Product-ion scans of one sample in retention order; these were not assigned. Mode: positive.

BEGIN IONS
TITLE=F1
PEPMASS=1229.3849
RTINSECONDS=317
395.073 15
396.075 3
410.096 6
425.119 100
426.123 20
427.124 4
827.252 22
828.253 9
829.255 3
END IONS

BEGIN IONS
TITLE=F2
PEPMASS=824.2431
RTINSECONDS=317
395.073 17
396.076 3
410.097 7
425.120 100
426.123 15
623.181 3
END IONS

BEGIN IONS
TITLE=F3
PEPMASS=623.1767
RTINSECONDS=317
95.049 12
99.042 13
213.990 15
219.124 13
279.159 30
289.147 13
296.133 13
306.297 14
342.748 16
343.082 15
363.049 15
372.037 21
392.277 14
392.314 13
401.066 58
401.127 11
402.073 13
407.082 22
408.097 12
409.082 18
416.101 20
425.118 58
426.127 16
431.133 12
515.092 12
594.677 19
608.133 13
623.175 100
END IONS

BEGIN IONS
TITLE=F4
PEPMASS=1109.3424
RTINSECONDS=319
335.044 4
350.075 3
365.099 100
366.102 13
367.104 5
395.073 13
410.097 4
425.120 37
426.122 8
707.207 15
708.226 4
767.232 17
768.242 4
END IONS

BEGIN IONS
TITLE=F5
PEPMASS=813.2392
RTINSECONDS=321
173.081 3
259.068 2
281.170 4
385.041 2
389.123 5
395.071 26
396.079 7
408.966 2
409.230 4
410.094 16
411.042 2
411.111 13
412.100 4
423.236 2
425.119 100
426.121 14
427.070 3
427.122 5
446.732 2
468.286 2
485.525 2
492.289 2
577.345 4
693.604 2
703.296 2
764.255 2
810.432 3
END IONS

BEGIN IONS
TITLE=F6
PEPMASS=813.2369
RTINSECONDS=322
267.100 5
323.121 4
361.165 4
376.110 6
395.072 26
396.086 4
407.027 4
407.190 4
407.234 7
408.287 5
409.251 5
410.084 11
411.101 44
412.074 5
425.058 11
425.120 100
426.133 13
427.121 8
443.123 6
489.003 5
493.301 5
544.129 6
575.119 4
579.189 4
648.770 4
747.141 4
788.383 9
809.392 5
END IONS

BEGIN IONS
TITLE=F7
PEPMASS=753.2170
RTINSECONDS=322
189.007 6
213.145 4
227.008 5
297.098 4
310.079 4
334.216 6
335.051 15
350.070 6
350.107 4
365.098 100
365.182 6
366.108 14
367.105 14
389.118 4
407.237 6
411.105 10
422.280 5
453.301 4
477.277 4
484.010 5
508.183 4
508.447 5
534.206 4
581.157 4
620.072 4
652.367 4
661.252 5
751.253 4
END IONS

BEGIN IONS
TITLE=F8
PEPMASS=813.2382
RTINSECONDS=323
94.073 7
163.114 6
277.152 6
283.167 7
285.098 6
337.340 8
338.112 7
385.064 11
395.075 25
407.239 78
408.238 10
409.158 9
409.251 17
410.101 9
411.112 6
425.121 100
426.120 37
427.125 10
443.153 7
459.186 5
463.205 6
599.222 7
635.576 6
652.953 6
769.712 9
809.428 9
810.419 9
811.318 6
END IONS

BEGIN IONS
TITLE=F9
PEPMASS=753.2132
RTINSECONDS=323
98.015 17
127.039 11
171.112 11
231.058 9
237.189 10
259.105 9
270.189 11
303.077 10
307.131 10
337.059 9
345.052 11
350.071 27
365.099 100
366.107 30
368.116 12
396.142 9
407.241 38
408.244 16
409.250 13
411.105 49
419.115 11
479.223 13
593.108 11
605.329 11
607.069 10
618.604 11
661.024 12
722.925 10
END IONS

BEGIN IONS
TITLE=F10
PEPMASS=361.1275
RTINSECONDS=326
119.043 8
129.023 11
139.010 8
144.004 8
147.079 14
153.016 6
163.080 8
164.079 7
165.083 7
177.089 10
182.024 12
183.015 8
191.068 20
197.043 100
199.030 11
219.129 12
223.071 16
251.058 10
254.078 9
263.003 7
266.969 7
270.091 6
285.108 9
300.061 8
301.809 11
314.078 9
342.211 7
361.122 91
END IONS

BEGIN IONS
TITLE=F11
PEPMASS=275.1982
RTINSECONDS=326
81.069 46
82.044 42
83.044 50
95.051 38
96.088 58
100.051 38
109.064 35
115.075 48
119.084 44
125.094 37
131.990 44
147.112 67
161.130 52
171.124 60
174.027 40
176.121 35
184.943 40
193.113 92
196.020 37
201.924 38
211.135 100
218.142 42
218.983 40
219.020 44
231.083 40
244.138 40
273.169 40
275.196 81
END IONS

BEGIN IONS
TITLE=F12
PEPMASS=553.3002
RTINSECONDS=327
119.084 5
143.901 6
151.128 7
186.043 8
199.047 7
231.208 5
239.032 5
242.121 6
251.129 8
261.225 5
272.212 6
297.009 7
297.183 6
313.066 6
319.940 5
323.141 7
348.974 8
354.263 9
390.063 6
412.058 5
499.074 6
518.269 5
519.001 5
538.132 6
550.031 6
550.292 7
551.283 34
553.300 100
END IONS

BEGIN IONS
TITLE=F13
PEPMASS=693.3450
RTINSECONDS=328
167.037 3
205.115 3
206.938 3
227.083 3
277.216 3
288.960 3
320.901 3
321.226 3
325.196 3
332.102 3
339.090 4
343.999 3
351.253 3
363.099 3
373.093 3
373.128 22
374.125 6
432.312 4
444.142 3
465.210 6
469.205 3
492.050 4
525.150 3
526.495 6
531.372 3
538.210 3
628.133 3
693.345 100
END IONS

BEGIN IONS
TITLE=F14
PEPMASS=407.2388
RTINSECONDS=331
91.052 8
101.060 6
247.967 6
275.089 6
285.096 7
287.118 7
290.031 7
297.169 5
304.033 10
315.041 5
319.023 6
323.115 10
367.067 4
367.106 14
388.466 5
389.196 11
405.123 21
407.241 100
END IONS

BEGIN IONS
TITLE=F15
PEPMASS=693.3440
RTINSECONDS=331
127.040 10
170.075 8
245.139 9
254.046 7
257.069 9
269.176 13
297.077 7
335.091 6
351.245 8
377.172 9
403.127 14
414.129 12
425.075 8
440.099 7
443.240 10
455.130 26
461.695 8
464.137 6
465.222 13
469.198 20
470.199 7
470.845 8
493.307 7
519.164 11
522.266 11
535.770 11
635.125 7
693.341 100
END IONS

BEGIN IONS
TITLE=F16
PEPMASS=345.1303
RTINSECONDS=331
137.023 10
140.063 8
150.024 7
163.077 8
173.131 6
183.034 7
185.029 6
196.037 17
211.059 100
212.064 18
214.045 10
223.142 8
239.070 9
284.070 8
285.079 9
300.065 8
310.083 8
311.072 8
312.071 7
313.070 28
313.172 9
314.072 15
315.072 6
327.091 20
330.075 18
335.089 7
343.120 49
345.130 57
END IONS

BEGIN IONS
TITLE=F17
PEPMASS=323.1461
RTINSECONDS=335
193.119 4
214.889 9
225.208 7
245.145 7
264.967 4
278.293 5
278.949 3
279.336 4
284.182 6
300.936 8
323.147 100
END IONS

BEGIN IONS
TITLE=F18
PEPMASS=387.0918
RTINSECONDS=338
138.030 22
139.055 19
227.052 41
257.084 27
258.059 19
297.226 25
298.080 31
301.041 37
312.065 27
313.076 54
316.089 18
325.190 18
328.095 25
331.083 84
331.140 17
332.059 19
341.047 29
343.079 54
357.090 18
359.070 21
359.100 81
370.016 22
371.052 20
371.232 51
372.063 19
372.109 19
374.099 45
387.088 100
END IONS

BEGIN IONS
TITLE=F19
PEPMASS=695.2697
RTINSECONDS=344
121.068 12
205.048 10
246.876 9
262.100 11
273.099 9
318.158 10
323.144 100
324.120 12
324.151 29
325.203 98
326.194 11
340.188 9
341.027 8
349.239 9
366.068 16
377.213 10
380.098 12
395.116 37
396.119 21
441.767 11
445.317 10
446.330 9
464.216 10
478.989 13
517.843 12
580.835 13
660.777 8
693.329 15
END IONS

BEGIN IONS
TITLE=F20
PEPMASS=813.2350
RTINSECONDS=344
137.094 6
244.094 10
249.084 6
263.118 7
268.160 6
365.061 20
366.054 11
367.165 7
380.096 10
390.116 7
395.111 100
396.113 34
396.416 6
397.110 6
409.251 8
411.075 5
441.121 15
442.122 5
484.894 8
524.971 7
562.250 6
619.212 5
724.425 6
749.082 7
809.423 13
809.518 7
811.406 11
811.437 11
END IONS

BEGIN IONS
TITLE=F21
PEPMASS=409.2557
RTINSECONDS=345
145.045 7
183.089 4
246.141 6
257.999 4
271.956 7
295.195 4
300.056 8
311.044 8
317.040 4
333.946 7
347.242 3
356.920 4
362.025 7
381.075 10
391.241 7
399.691 5
407.277 4
409.254 100
END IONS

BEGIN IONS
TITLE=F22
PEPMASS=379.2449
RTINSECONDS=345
85.102 11
108.052 6
123.079 8
213.124 7
239.095 7
258.108 6
278.972 7
302.954 6
303.073 7
303.104 7
313.133 7
313.212 11
316.208 6
317.090 8
318.162 8
320.041 12
331.213 9
336.971 5
337.919 7
344.084 7
361.109 8
365.069 8
366.057 7
376.941 7
377.093 7
377.125 9
377.188 10
379.247 100
END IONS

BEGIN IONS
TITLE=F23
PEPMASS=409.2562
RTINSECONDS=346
231.049 8
233.102 7
243.947 9
245.143 7
256.123 9
298.028 6
302.957 7
307.131 9
329.981 5
332.165 6
333.168 5
340.979 6
341.997 6
373.401 7
388.943 8
407.165 7
409.255 100
END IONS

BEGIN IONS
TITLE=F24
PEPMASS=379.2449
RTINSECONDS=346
83.087 7
147.945 12
150.124 10
255.108 7
261.181 6
266.218 6
279.104 9
308.008 9
325.954 8
328.065 12
341.071 16
377.224 8
379.245 100
END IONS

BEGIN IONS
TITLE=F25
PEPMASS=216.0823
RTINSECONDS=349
105.030 12
107.090 17
109.098 14
112.988 11
131.000 9
133.061 17
144.045 27
149.014 9
153.046 38
161.131 11
167.108 9
172.058 19
174.054 46
175.023 5
176.020 8
181.053 11
188.068 53
197.074 10
203.144 10
214.251 14
216.080 100
END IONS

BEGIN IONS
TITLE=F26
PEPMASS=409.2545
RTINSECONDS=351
112.122 3
157.859 7
191.181 4
230.884 7
255.162 3
257.137 5
261.022 4
262.092 7
297.021 5
339.201 3
346.957 5
352.156 6
363.157 6
366.226 6
367.170 3
377.674 6
380.156 3
394.651 4
407.217 4
407.247 7
407.296 3
407.679 7
409.253 100
END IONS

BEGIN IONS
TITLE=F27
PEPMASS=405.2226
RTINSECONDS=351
83.083 6
95.086 7
149.010 6
151.106 4
203.088 6
211.130 7
225.095 5
259.114 6
269.171 13
288.119 5
295.044 6
299.111 9
302.073 5
309.172 6
312.085 5
314.939 4
316.984 6
319.032 6
327.070 5
330.064 4
337.180 7
358.067 6
365.145 4
373.087 12
390.084 5
398.768 6
403.138 11
405.224 100
END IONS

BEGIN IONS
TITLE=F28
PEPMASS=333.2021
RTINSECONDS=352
149.131 4
150.067 7
167.102 4
183.114 4
251.200 6
287.129 7
296.098 3
302.924 6
333.203 100
END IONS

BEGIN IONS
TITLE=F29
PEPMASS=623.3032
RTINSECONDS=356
89.059 6
149.130 5
165.095 3
179.993 5
237.111 3
279.086 6
279.164 4
293.093 5
323.146 100
324.148 24
325.165 6
342.970 4
377.238 4
379.141 4
382.023 4
441.196 5
446.076 5
449.281 7
466.169 7
474.810 3
495.057 4
508.144 7
532.233 4
547.521 4
587.123 5
602.279 4
620.427 5
621.421 14
END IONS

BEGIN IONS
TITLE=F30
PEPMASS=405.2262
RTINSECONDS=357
149.008 3
173.111 3
175.143 3
181.005 4
205.071 2
211.025 3
230.131 2
233.045 4
263.092 3
287.122 3
288.923 2
299.007 2
332.046 2
333.198 4
347.074 9
355.011 3
364.100 2
373.101 5
374.984 3
375.075 9
376.074 4
384.731 2
387.191 3
389.099 5
390.081 4
396.211 3
403.136 7
405.226 100
END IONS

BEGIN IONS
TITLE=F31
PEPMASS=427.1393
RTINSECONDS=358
121.107 5
143.015 6
148.050 6
181.013 7
188.083 5
250.960 6
269.125 4
270.972 6
285.100 4
301.073 21
302.076 19
313.060 9
314.046 11
315.057 10
316.060 12
327.053 6
329.065 46
330.072 100
331.049 5
331.081 11
348.651 8
367.116 4
379.051 8
385.170 5
404.689 6
411.313 7
425.190 4
427.137 17
END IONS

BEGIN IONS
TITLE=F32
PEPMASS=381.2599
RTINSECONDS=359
181.116 7
205.090 9
218.099 9
237.082 11
263.196 5
287.109 6
289.105 10
291.187 5
301.116 6
307.006 9
320.116 5
320.215 6
323.144 5
324.149 3
359.226 8
359.841 8
365.233 6
379.205 4
379.237 16
381.260 100
END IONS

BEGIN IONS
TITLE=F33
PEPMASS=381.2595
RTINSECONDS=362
91.047 15
223.133 10
230.195 14
247.205 12
256.118 9
259.076 8
275.103 10
283.318 13
285.097 12
288.257 12
289.089 11
301.701 15
326.093 8
351.963 9
357.870 10
372.125 11
379.169 18
379.239 30
381.261 100
END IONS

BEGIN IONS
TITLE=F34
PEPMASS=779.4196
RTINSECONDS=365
195.102 4
211.135 7
240.088 8
285.170 8
293.089 5
299.187 5
300.007 5
318.874 4
333.209 5
341.214 4
343.109 5
365.090 4
368.179 4
391.256 5
395.118 4
395.942 6
415.034 5
468.193 4
469.205 9
532.290 4
551.293 8
561.371 4
621.917 4
775.369 6
776.406 5
777.422 8
777.916 4
779.418 100
END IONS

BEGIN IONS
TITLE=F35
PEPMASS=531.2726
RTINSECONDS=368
91.056 5
118.088 10
119.085 100
120.083 5
133.067 22
134.066 6
135.083 8
135.118 5
260.001 5
263.126 17
275.069 5
288.262 5
353.196 6
367.124 5
376.108 6
400.058 6
419.192 6
429.713 5
434.170 5
437.191 23
442.915 6
453.159 14
454.158 6
461.151 5
507.179 7
515.355 12
528.757 8
531.274 48
END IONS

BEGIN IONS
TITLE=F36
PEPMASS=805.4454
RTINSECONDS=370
92.039 3
151.108 2
169.009 3
193.160 3
217.135 4
267.000 3
283.987 2
347.011 2
361.195 2
391.242 11
393.227 4
431.172 2
437.144 10
437.192 100
438.194 31
439.199 4
450.122 3
450.292 3
453.160 2
455.201 3
492.839 2
493.090 2
513.720 3
595.356 2
625.242 3
627.304 2
658.229 4
788.142 3
END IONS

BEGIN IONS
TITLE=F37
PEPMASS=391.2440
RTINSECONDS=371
89.057 2
163.076 3
169.011 4
182.992 2
191.072 3
219.106 2
221.998 2
229.088 3
241.195 2
243.068 3
260.073 2
310.081 2
313.068 3
328.091 3
331.082 5
341.065 3
342.069 2
343.053 2
350.149 3
359.072 20
360.096 3
361.074 3
362.090 2
370.135 3
374.107 5
375.050 3
389.118 61
391.247 100
END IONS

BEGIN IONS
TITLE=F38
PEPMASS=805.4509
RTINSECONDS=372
119.088 6
130.055 4
171.114 3
173.116 4
185.134 4
213.042 3
229.137 3
269.172 4
274.053 6
299.113 4
311.114 4
341.036 6
367.088 3
391.235 6
392.249 5
393.216 6
437.190 100
438.196 35
439.218 10
440.201 5
484.695 4
491.169 3
548.814 4
554.948 4
724.171 4
740.644 5
780.045 4
802.360 4
END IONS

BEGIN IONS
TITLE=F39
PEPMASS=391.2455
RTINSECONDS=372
121.103 4
196.996 6
215.021 6
225.987 6
247.951 4
253.094 5
256.107 6
264.777 6
299.132 4
300.096 7
316.064 9
316.999 5
321.162 6
329.097 6
331.074 8
341.071 7
343.048 5
344.084 10
346.066 8
346.660 5
357.223 11
359.077 32
367.109 4
373.175 5
374.089 15
375.109 6
389.124 70
391.245 100
END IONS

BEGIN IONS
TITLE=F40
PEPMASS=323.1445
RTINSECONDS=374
100.989 6
123.117 7
135.002 6
139.079 7
149.002 11
172.942 6
176.934 5
179.060 4
185.150 8
188.972 5
191.006 4
193.137 7
228.978 6
230.100 5
252.113 8
260.096 6
275.060 11
276.093 5
291.188 12
295.089 7
305.200 7
308.050 8
323.145 100
END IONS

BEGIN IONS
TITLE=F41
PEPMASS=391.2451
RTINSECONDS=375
132.980 9
169.014 7
180.032 6
197.005 12
223.032 6
226.059 6
239.065 10
242.063 11
251.301 7
267.093 7
268.154 9
277.954 7
285.074 9
288.061 15
297.075 6
299.087 7
315.061 7
328.088 7
330.073 6
340.054 7
349.201 7
355.076 9
356.096 21
359.078 16
375.102 8
389.080 9
389.121 100
391.245 77
END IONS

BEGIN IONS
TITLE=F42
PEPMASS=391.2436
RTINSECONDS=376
117.060 2
138.099 2
169.017 2
197.004 2
222.084 2
227.064 2
228.936 2
233.059 2
286.025 2
296.990 2
299.096 2
313.068 2
316.043 2
321.121 2
331.069 2
341.071 2
343.045 2
347.156 2
356.091 5
359.087 8
360.093 2
361.087 2
371.993 2
385.007 2
389.058 2
389.122 29
389.248 2
391.245 100
END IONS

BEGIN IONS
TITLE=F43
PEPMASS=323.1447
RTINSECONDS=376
86.060 10
128.110 5
145.018 5
147.059 19
158.977 8
187.110 8
240.201 7
283.212 5
297.124 7
304.137 8
317.127 5
321.147 6
321.252 7
323.145 100
END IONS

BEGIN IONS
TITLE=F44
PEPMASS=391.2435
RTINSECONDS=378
93.066 7
121.066 5
135.090 6
138.986 4
141.162 6
201.090 8
202.954 5
203.057 8
228.046 4
235.023 7
264.881 5
273.032 5
288.065 4
313.071 5
315.006 4
316.047 6
329.138 7
331.080 9
341.069 4
343.044 4
357.089 5
359.084 16
359.114 7
362.076 4
374.107 8
381.187 5
389.120 100
391.244 75
END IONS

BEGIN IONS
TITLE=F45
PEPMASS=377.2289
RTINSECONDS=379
79.059 10
137.018 13
154.059 10
191.100 15
229.081 10
249.141 10
304.104 7
314.104 10
321.976 7
325.174 8
338.175 6
342.070 16
345.056 8
359.041 11
362.130 10
366.066 12
375.086 5
375.208 13
375.231 15
377.227 100
END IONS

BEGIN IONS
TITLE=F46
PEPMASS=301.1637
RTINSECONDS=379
95.085 27
135.081 100
163.093 31
164.906 27
181.122 28
195.098 46
198.989 23
243.068 30
243.979 27
245.116 19
250.079 22
269.148 19
274.981 36
END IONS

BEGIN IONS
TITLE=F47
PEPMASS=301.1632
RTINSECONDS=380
101.058 52
107.084 40
135.081 100
144.094 28
155.078 26
163.073 81
173.099 47
181.120 40
195.100 36
209.107 21
236.017 34
241.160 48
247.800 28
248.014 48
255.130 31
258.051 62
263.984 19
269.080 41
269.131 57
276.093 29
281.253 26
283.174 33
284.276 29
285.294 34
289.206 38
291.174 31
END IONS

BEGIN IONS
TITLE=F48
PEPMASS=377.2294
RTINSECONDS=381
195.138 5
207.092 4
228.046 6
253.056 7
254.996 5
266.956 7
278.230 10
287.124 9
289.178 5
307.078 4
315.220 8
317.068 6
317.099 4
331.391 6
341.039 7
342.072 18
361.093 14
361.960 5
375.102 4
375.217 4
377.228 100
END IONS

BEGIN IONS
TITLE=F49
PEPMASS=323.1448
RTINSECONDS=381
135.057 10
151.149 9
184.965 10
192.925 7
246.972 7
303.079 6
321.151 14
321.186 10
321.239 7
323.143 100
END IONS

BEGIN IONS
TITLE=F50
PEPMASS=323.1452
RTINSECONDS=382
123.040 6
159.102 9
177.008 10
183.081 7
228.974 5
245.874 4
254.110 7
275.087 5
279.925 12
292.003 4
303.906 8
321.168 9
323.145 100
END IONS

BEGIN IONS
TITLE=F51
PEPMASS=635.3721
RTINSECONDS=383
87.041 24
98.983 28
133.102 25
185.080 18
205.094 20
237.070 16
237.964 39
246.999 22
287.159 23
333.209 20
387.240 19
449.281 15
467.213 28
470.212 20
491.191 20
504.321 16
534.982 17
552.155 22
579.359 22
589.250 25
597.160 24
604.531 19
620.294 21
629.048 17
629.706 17
632.304 15
632.353 16
633.365 100
END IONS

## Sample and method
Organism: Citrus sinensis
Mass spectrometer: maXis 4G
Run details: extract: ethanol (100%); material: leaf
Title: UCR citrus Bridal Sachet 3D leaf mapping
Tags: citrus, orange, HLB, greening, leaf
